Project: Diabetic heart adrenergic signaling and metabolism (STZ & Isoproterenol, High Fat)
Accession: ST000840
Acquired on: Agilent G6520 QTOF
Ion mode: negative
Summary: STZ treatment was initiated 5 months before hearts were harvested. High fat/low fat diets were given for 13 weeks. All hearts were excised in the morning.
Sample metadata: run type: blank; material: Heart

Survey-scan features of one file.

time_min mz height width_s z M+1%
34.58 795.475 8.6e2 39 - -
34.58 784.987 6.0e2 27 - -
34.58 519.114 5.6e2 25 - -
34.58 176.982 5.6e2 16 - -
34.60 233.003 9.2e2 8 - -
34.60 280.981 6.9e2 14 - -
34.61 195.810 6.8e2 16 - -
34.61 683.581 5.8e2 17 - -
34.63 946.193 5.5e2 10 - -
34.65 728.582 8.0e2 6 1 47
34.66 773.487 9.8e2 79 - -
34.68 211.081 1.0e3 7 - -
34.68 180.989 6.1e2 11 - -
34.68 260.922 5.6e2 13 - -
34.70 271.102 6.1e2 20 - -
34.70 685.588 5.5e2 14 - -
34.71 480.971 5.7e2 34 - -
34.73 701.559 6.4e2 14 - -
34.73 130.088 5.6e2 10 - -
34.75 406.160 1.1e3 13 - -
34.75 257.926 9.3e2 37 - -
34.75 146.026 7.5e2 10 - -
34.75 197.806 5.6e2 11 - -
34.76 289.058 9.2e2 10 - -
34.76 280.986 7.6e2 6 - -
34.76 208.933 7.4e2 10 - -
34.78 293.180 6.9e2 22 - -
34.78 157.121 5.9e2 32 - -
34.80 257.923 7.2e2 10 - -
34.80 683.590 6.7e2 6 - -
34.80 760.482 6.6e2 15 - -
34.83 263.006 5.9e2 10 - -
34.84 710.948 5.3e2 40 - -
34.89 684.591 7.3e2 9 - -
34.89 180.992 6.4e2 12 - -
34.94 671.448 5.4e2 15 - -
